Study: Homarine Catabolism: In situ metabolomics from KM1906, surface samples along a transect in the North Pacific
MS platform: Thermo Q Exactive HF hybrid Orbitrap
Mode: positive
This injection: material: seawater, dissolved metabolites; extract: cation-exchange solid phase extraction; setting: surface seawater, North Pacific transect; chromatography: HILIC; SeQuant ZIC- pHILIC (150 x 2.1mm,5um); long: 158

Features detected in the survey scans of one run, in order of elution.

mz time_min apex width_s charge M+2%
125.054 2.93 2.6e4 20 - -
171.067 2.93 2.4e4 57 - -
71.050 2.93 2.0e4 42 - -
131.075 2.94 7.7e4 22 - -
236.082 2.94 2.2e4 54 - -
322.910 2.94 2.0e4 18 - -
238.061 2.96 2.9e4 68 - -
153.057 2.96 2.1e4 13 - -
101.108 2.96 2.1e4 43 - -
273.254 2.96 1.9e4 46 - -
182.118 2.96 1.8e4 7 - -
127.075 2.96 1.6e4 20 - -
124.063 2.97 4.1e4 21 - -
493.328 2.97 2.0e4 16 - -
126.063 2.99 7.0e4 28 - -
105.045 2.99 3.7e4 56 - -
218.211 2.99 1.9e4 29 - -
183.169 2.99 1.7e4 9 - -
141.983 2.99 1.6e4 6 - -
428.276 2.99 1.5e4 12 - -
176.071 3.00 7.6e4 32 - -
191.082 3.00 2.0e4 26 - -
243.207 3.00 1.9e4 39 - -
181.015 3.00 1.6e4 6 - -
709.515 3.02 2.0e4 14 - -
184.038 3.02 1.7e4 5 - -
156.044 3.03 5.2e4 30 - -
126.057 3.03 4.1e4 13 - -
148.097 3.03 3.7e4 28 - -
202.061 3.03 2.6e4 20 - -
399.891 3.03 2.3e4 24 - -
137.107 3.03 2.0e4 56 - -
213.160 3.03 1.9e4 15 - -
438.379 3.03 1.7e4 11 - -
416.374 3.03 1.7e4 18 - -
432.239 3.03 1.6e4 9 - -
289.248 3.05 2.4e4 42 - -
225.135 3.05 2.4e4 58 - -
125.096 3.05 1.9e4 21 - -
401.887 3.05 1.6e4 17 - -
302.306 3.05 1.6e4 36 - -
117.111 3.07 2.4e4 84 - -
227.311 3.07 1.9e4 21 - -
155.081 3.07 1.9e4 34 - -
150.091 3.07 1.7e4 15 - -
382.877 3.07 1.7e4 18 - -
291.106 3.08 1.8e4 27 - -
203.081 3.10 1.8e4 14 - -
140.082 3.11 1.6e4 8 - -
179.064 3.13 1.8e4 13 - -
193.095 3.14 2.6e4 25 - -
126.057 3.14 1.7e4 6 - -
131.163 3.14 1.7e4 27 - -
122.060 3.16 7.1e4 31 - -
179.045 3.16 2.3e4 25 - -
113.060 3.16 2.2e4 41 - -
334.311 3.16 1.9e4 10 - -
141.091 3.16 1.7e4 14 - -
162.055 3.17 1.0e5 27 - -
100.040 3.17 3.0e4 28 - -
286.213 3.17 2.9e4 198 - -
391.961 3.17 2.6e4 155 - -
356.280 3.17 2.1e4 24 - -
228.076 3.17 1.9e4 16 - -
165.139 3.17 1.7e4 6 - -
183.149 3.17 1.6e4 17 - -
164.034 3.19 7.1e4 63 - -
174.066 3.19 4.6e4 27 - -
123.117 3.19 1.8e4 9 - -
72.045 3.19 1.7e4 15 - -
198.149 3.19 1.7e4 11 - -
198.113 3.19 1.7e4 26 - -
425.267 3.19 1.6e4 15 - -
314.147 3.21 1.8e4 50 - -
304.248 3.21 1.5e4 12 - -
153.066 3.22 3.6e4 39 - -
169.097 3.22 2.2e4 12 - -
142.004 3.24 1.9e4 7 - -
322.910 3.25 2.0e4 7 - -
181.015 3.25 1.8e4 20 - -
184.181 3.27 8.1e4 232 - -
127.067 3.27 3.4e4 28 - -
187.070 3.27 2.0e4 31 - -
227.201 3.27 1.7e4 14 - -
136.051 3.28 3.3e4 33 - -
151.050 3.28 2.5e4 22 - -
208.935 3.28 1.7e4 12 - -
114.105 3.30 2.6e4 180 - -
191.070 3.30 2.2e4 20 - -
264.066 3.31 2.2e4 63 - -
493.328 3.31 1.9e4 7 - -
143.107 3.31 1.7e4 17 - -
128.064 3.33 4.7e4 46 - -
203.082 3.35 1.8e4 14 - -
136.112 3.35 1.6e4 52 - -
460.269 3.35 1.5e4 9 - -
121.053 3.36 4.3e4 14 - -
289.942 3.36 3.6e4 20 - -
212.212 3.36 2.9e4 257 - -
262.144 3.36 2.1e4 14 - -
206.045 3.36 1.7e4 12 - -
231.159 3.36 1.6e4 16 - -
382.877 3.36 1.6e4 10 - -
264.160 3.36 1.5e4 6 - -
228.123 3.38 1.7e4 12 - -
142.041 3.39 2.5e4 18 - -
150.066 3.39 1.6e4 20 - -
167.082 3.39 1.5e4 17 - -
185.092 3.41 4.6e4 21 - -
552.872 3.41 1.6e4 14 - -
322.910 3.41 1.5e4 6 - -
112.040 3.42 1.9e4 18 - -
126.075 3.42 1.7e4 10 - -
141.031 3.42 1.5e4 7 - -
139.075 3.44 1.7e4 8 - -
218.212 3.44 1.6e4 12 - -
286.968 3.47 3.1e4 28 - -
141.038 3.49 9.0e4 21 - -
152.034 3.49 3.4e4 29 - -
278.903 3.49 2.7e4 33 - -
125.096 3.49 2.5e4 55 - -
149.071 3.49 2.4e4 26 - -
156.991 3.49 2.2e4 17 - -
234.134 3.49 2.1e4 25 - -
165.139 3.49 1.8e4 10 - -
136.059 3.49 1.7e4 9 - -
218.936 3.49 1.6e4 24 - -
126.055 3.50 8.9e4 24 - -
151.116 3.50 5.1e4 28 - -
113.071 3.50 3.1e4 83 - -
143.107 3.50 1.7e4 17 - -
174.033 3.52 1.8e4 14 - -
115.076 3.52 1.6e4 5 - -
208.170 3.53 2.0e4 79 - -
179.045 3.53 1.8e4 19 - -
256.072 3.53 1.6e4 11 - -
132.003 3.55 1.9e4 14 - -
233.056 3.55 1.8e4 12 - -
96.056 3.56 5.1e4 12 - -
107.061 3.56 4.7e4 20 - -
111.067 3.56 3.6e4 8 - -
102.055 3.56 2.8e4 33 - -
230.065 3.56 2.5e4 7 - -
126.066 3.56 2.3e4 58 - -
208.181 3.56 1.9e4 22 - -
134.071 3.56 1.8e4 10 - -
281.056 3.56 1.7e4 27 - -
84.057 3.58 3.2e4 17 - -
108.045 3.58 2.8e4 24 - -
144.081 3.58 2.3e4 19 - -
97.051 3.58 2.1e4 10 - -
140.082 3.58 1.6e4 5 - -
425.267 3.58 1.6e4 15 - -
369.135 3.59 6.5e4 32 - -
130.006 3.59 5.4e4 19 - -
366.051 3.59 5.1e4 25 - -
137.057 3.59 3.3e4 4 - -
106.066 3.59 3.0e4 20 - -
97.065 3.59 2.5e4 88 - -
270.038 3.59 1.5e4 10 - -
160.097 3.61 4.0e4 62 - -
185.165 3.61 2.9e4 157 - -
113.046 3.61 2.1e4 9 - -
160.023 3.61 1.7e4 13 - -
273.976 3.62 2.7e4 12 - -
151.058 3.62 2.6e4 58 - -
209.013 3.62 2.6e4 58 - -
118.075 3.62 2.3e4 7 - -
131.162 3.62 1.7e4 7 - -
121.040 3.64 7.2e4 30 - -
164.054 3.64 2.6e4 37 - -
493.327 3.64 2.1e4 15 - -
151.112 3.64 2.0e4 21 - -
183.102 3.64 2.0e4 21 - -
155.082 3.64 1.8e4 8 - -
239.128 3.64 1.7e4 14 - -
97.077 3.65 9.3e4 89 - -
237.955 3.65 2.9e4 19 - -
213.160 3.65 2.7e4 82 - -
145.097 3.65 2.5e4 37 - -
188.966 3.65 2.1e4 21 - -
360.180 3.65 1.9e4 47 - -
288.113 3.65 1.5e4 6 - -
185.071 3.65 1.5e4 10 - -
84.058 3.67 3.1e4 21 - -
227.305 3.67 2.3e4 17 - -
75.094 3.67 2.0e4 88 - -
132.121 3.67 1.9e4 9 - -
150.091 3.67 1.6e4 12 - -
273.254 3.69 2.0e4 44 - -
127.075 3.69 1.8e4 56 - -
118.123 3.70 8.7e4 34 - -
315.002 3.70 3.6e4 14 - -
262.144 3.70 1.9e4 11 - -
137.057 3.70 1.7e4 12 - -
231.159 3.70 1.7e4 5 - -
421.336 3.70 1.7e4 6 - -
191.045 3.72 4.3e4 33 - -
95.019 3.72 2.3e4 21 - -
222.112 3.72 1.8e4 15 - -
